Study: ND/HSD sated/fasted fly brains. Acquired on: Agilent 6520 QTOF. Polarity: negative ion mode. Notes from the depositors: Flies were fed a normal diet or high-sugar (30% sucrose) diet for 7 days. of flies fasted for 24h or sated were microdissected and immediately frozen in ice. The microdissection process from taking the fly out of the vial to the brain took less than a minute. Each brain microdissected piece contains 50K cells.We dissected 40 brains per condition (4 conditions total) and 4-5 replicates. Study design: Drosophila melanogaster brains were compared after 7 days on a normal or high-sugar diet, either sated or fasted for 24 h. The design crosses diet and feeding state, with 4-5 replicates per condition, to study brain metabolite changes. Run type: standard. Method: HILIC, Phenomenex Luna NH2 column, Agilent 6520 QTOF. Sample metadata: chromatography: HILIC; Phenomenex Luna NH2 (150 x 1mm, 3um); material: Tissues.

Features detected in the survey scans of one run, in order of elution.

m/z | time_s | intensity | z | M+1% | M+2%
441.870 | 1104 | 7.6e2 | - | - | -
134.973 | 1104 | 6.1e2 | - | - | -
259.918 | 1105 | 8.8e2 | - | - | -
380.907 | 1105 | 8.0e2 | - | - | -
537.805 | 1105 | 5.7e2 | - | - | -
289.909 | 1106 | 8.2e2 | - | - | -
137.935 | 1106 | 5.9e2 | - | - | -
672.754 | 1107 | 5.6e2 | - | - | -
270.882 | 1108 | 7.0e2 | - | - | -
176.044 | 1110 | 1.1e3 | - | - | -
330.914 | 1110 | 7.1e2 | - | - | -
115.077 | 1110 | 5.5e2 | - | - | -
260.920 | 1111 | 8.8e2 | - | - | -
517.848 | 1111 | 8.6e2 | - | - | -
441.874 | 1111 | 6.3e2 | - | - | -
208.067 | 1112 | 8.0e2 | - | - | -
416.873 | 1112 | 6.2e2 | - | - | -
654.745 | 1112 | 5.7e2 | - | - | -
613.779 | 1112 | 5.4e2 | - | - | -
416.869 | 1114 | 6.3e2 | - | - | -
290.908 | 1115 | 6.1e2 | - | - | -
984.002 | 1117 | 7.7e2 | - | - | -
595.772 | 1117 | 7.7e2 | - | - | -
270.936 | 1117 | 6.2e2 | - | - | -
137.938 | 1118 | 8.5e2 | - | - | -
198.955 | 1119 | 7.9e2 | - | - | -
550.769 | 1119 | 7.8e2 | - | - | -
595.781 | 1120 | 1.3e3 | - | - | -
314.905 | 1120 | 8.5e2 | - | - | -
276.929 | 1120 | 6.3e2 | - | - | -
708.773 | 1120 | 6.0e2 | - | - | -
490.803 | 1121 | 1.3e3 | - | - | -
311.904 | 1121 | 1.3e3 | - | - | -
613.786 | 1121 | 7.7e2 | - | - | -
630.795 | 1121 | 6.6e2 | - | - | -
551.809 | 1121 | 5.4e2 | - | - | -
726.789 | 1121 | 5.2e2 | - | - | -
152.931 | 1122 | 1.1e3 | - | - | -
259.921 | 1122 | 1.1e3 | - | - | -
596.800 | 1122 | 8.7e2 | - | - | -
734.772 | 1122 | 8.4e2 | - | - | -
195.032 | 1122 | 8.3e2 | - | - | -
639.782 | 1122 | 8.1e2 | - | - | -
580.815 | 1123 | 1.3e3 | - | - | -
416.875 | 1123 | 9.4e2 | - | - | -
560.808 | 1123 | 6.4e2 | - | - | -
622.827 | 1123 | 5.9e2 | - | - | -
593.777 | 1123 | 5.4e2 | - | - | -
734.766 | 1124 | 7.2e2 | - | - | -
516.801 | 1124 | 6.4e2 | - | - | -
415.873 | 1125 | 1.1e3 | - | - | -
273.071 | 1125 | 9.8e2 | - | - | -
173.077 | 1125 | 9.4e2 | - | - | -
502.997 | 1125 | 8.9e2 | - | - | -
439.879 | 1125 | 8.8e2 | - | - | -
371.865 | 1125 | 8.7e2 | - | - | -
658.792 | 1125 | 7.5e2 | - | - | -
311.022 | 1125 | 6.6e2 | - | - | -
333.024 | 1125 | 5.9e2 | - | - | -
203.106 | 1125 | 5.7e2 | - | - | -
580.970 | 1125 | 5.5e2 | - | - | -
657.796 | 1126 | 9.5e2 | - | - | -
637.783 | 1126 | 8.2e2 | - | - | -
596.812 | 1126 | 7.9e2 | 1 | 60 | -
655.795 | 1126 | 7.9e2 | - | - | -
283.024 | 1126 | 7.6e2 | - | - | -
760.767 | 1126 | 7.3e2 | - | - | -
431.229 | 1126 | 6.2e2 | - | - | -
491.801 | 1126 | 6.0e2 | - | - | -
366.983 | 1127 | 9.1e2 | - | - | -
159.114 | 1127 | 7.9e2 | - | - | -
499.843 | 1127 | 7.7e2 | - | - | -
239.034 | 1127 | 5.7e2 | - | - | -
735.771 | 1128 | 6.2e2 | - | - | -
339.895 | 1128 | 5.8e2 | - | - | -
812.747 | 1128 | 5.7e2 | - | - | -
432.837 | 1128 | 5.5e2 | - | - | -
537.807 | 1129 | 9.1e2 | - | - | -
520.854 | 1129 | 8.8e2 | - | - | -
208.067 | 1129 | 8.4e2 | - | - | -
682.790 | 1129 | 7.2e2 | - | - | -
700.796 | 1129 | 6.2e2 | - | - | -
254.906 | 1129 | 5.3e2 | - | - | -
353.857 | 1130 | 9.5e2 | - | - | -
371.870 | 1130 | 8.6e2 | - | - | -
380.902 | 1130 | 7.3e2 | - | - | -
176.982 | 1130 | 5.5e2 | - | - | -
612.788 | 1131 | 1.3e3 | - | - | -
354.856 | 1131 | 9.6e2 | - | - | -
59.016 | 1131 | 7.1e2 | - | - | -
342.997 | 1131 | 6.6e2 | - | - | -
350.859 | 1131 | 6.4e2 | - | - | -
416.269 | 1131 | 6.1e2 | - | - | -
155.061 | 1131 | 6.0e2 | - | - | -
365.986 | 1132 | 1.1e3 | - | - | -
314.903 | 1132 | 7.0e2 | - | - | -
336.034 | 1132 | 6.5e2 | - | - | -
227.203 | 1132 | 5.3e2 | - | - | -
399.863 | 1133 | 1.1e3 | - | - | -
372.862 | 1133 | 8.5e2 | - | - | -
